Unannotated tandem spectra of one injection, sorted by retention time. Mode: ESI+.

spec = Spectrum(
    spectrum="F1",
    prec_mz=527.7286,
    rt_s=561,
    data=[(184.8864,83),(188.9116,97),(190.9019,999),(191.9014,180),(192.8972,59),(208.8835,83),(208.9083,159),(232.9933,66),(265.1770,76),(275.0264,69),(287.9584,76),(293.1668,66),(357.1429,86),(361.2305,93),(383.2126,76),(478.6939,76),(487.0923,62),(525.2977,73)]
)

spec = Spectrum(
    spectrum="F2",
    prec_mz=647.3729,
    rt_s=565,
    data=[(173.0770,999),(174.9794,738),(181.0854,543),(192.8936,543),(209.0709,478),(211.1337,434),(311.1843,434),(318.8584,869),(359.2024,630),(394.7872,456),(424.8069,521),(441.0256,608),(460.2736,521),(466.0745,695),(477.7429,500),(495.5215,673),(531.2590,543),(604.9244,478)]
)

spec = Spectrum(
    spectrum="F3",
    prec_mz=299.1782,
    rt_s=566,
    data=[(107.9622,116),(120.9893,58),(124.0859,99),(132.9894,72),(134.0315,82),(162.9035,103),(180.8766,79),(213.0659,55),(222.0121,65),(253.1367,55),(253.1778,137),(256.0211,106),(257.0906,96),(265.1094,62),(283.1675,68),(297.0705,79),(299.1826,999)]
)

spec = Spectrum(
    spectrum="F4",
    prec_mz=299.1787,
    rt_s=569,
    data=[(90.9758,43),(129.9904,55),(160.9728,77),(184.8905,48),(209.1119,63),(249.9101,46),(256.2444,39),(257.1262,43),(281.1394,58),(283.1661,67),(299.1822,999)]
)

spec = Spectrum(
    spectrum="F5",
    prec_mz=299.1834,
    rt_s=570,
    data=[(91.0635,110),(161.0259,45),(192.0738,38),(222.0479,60),(235.1302,38),(243.0645,41),(253.1765,100),(256.3181,48),(297.1683,52),(297.2779,52),(299.1822,999)]
)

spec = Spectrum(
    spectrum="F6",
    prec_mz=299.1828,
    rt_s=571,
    data=[(90.9762,65),(123.0505,50),(135.1196,55),(151.0834,38),(171.0553,38),(174.1013,67),(177.1112,50),(184.8895,55),(209.2078,34),(242.8446,38),(253.1998,97),(255.1216,38),(278.0879,46),(282.9759,57),(283.1769,55),(299.1815,999)]
)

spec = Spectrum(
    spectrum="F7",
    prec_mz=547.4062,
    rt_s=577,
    data=[(113.1324,69),(116.9900,55),(193.0110,526),(209.0843,55),(211.0204,88),(211.2545,69),(214.0805,57),(234.0732,64),(294.9460,78),(305.1389,999),(306.1510,133),(307.1487,69),(323.1493,224),(324.1563,157),(346.1632,64),(380.1756,69),(536.4213,67),(545.3840,76)]
)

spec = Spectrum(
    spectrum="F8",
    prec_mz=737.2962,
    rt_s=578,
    data=[(190.8916,73),(214.9785,93),(218.8844,106),(221.0539,86),(236.8710,86),(261.1312,76),(332.9708,76),(342.7726,79),(349.1351,76),(419.4291,83),(457.2573,225),(458.2048,99),(560.6291,79),(569.3771,999),(570.3817,437),(571.3923,109),(572.4158,76),(694.9738,112)]
)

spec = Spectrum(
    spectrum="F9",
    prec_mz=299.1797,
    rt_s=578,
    data=[(135.1161,999),(184.8792,925),(201.0718,999),(229.9975,666),(237.0786,888),(253.1784,740),(256.9856,666)]
)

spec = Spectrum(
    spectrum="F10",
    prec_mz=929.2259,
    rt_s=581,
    data=[(167.0534,74),(269.9797,74),(299.0575,81),(301.0619,110),(302.2041,110),(345.0125,74),(371.0998,210),(392.8876,87),(473.0324,94),(493.2718,84),(523.6354,81),(625.6517,91),(645.0349,87),(729.8560,91),(775.9949,97),(890.6403,78),(924.8721,81),(929.2285,999)]
)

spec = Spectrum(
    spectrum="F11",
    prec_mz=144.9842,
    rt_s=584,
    data=[(114.9624,57),(121.9650,999),(123.9669,95),(131.9605,214),(144.9825,234)]
)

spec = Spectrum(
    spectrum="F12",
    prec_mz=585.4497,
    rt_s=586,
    data=[(80.9494,72),(190.9004,67),(191.9019,35),(216.9214,51),(216.9855,39),(217.0949,50),(237.1125,64),(248.8585,103),(252.8561,66),(284.8232,35),(341.1134,37),(348.0264,42),(381.0059,37),(393.3629,42),(435.0021,43),(436.0172,47),(520.8533,43),(585.4462,999)]
)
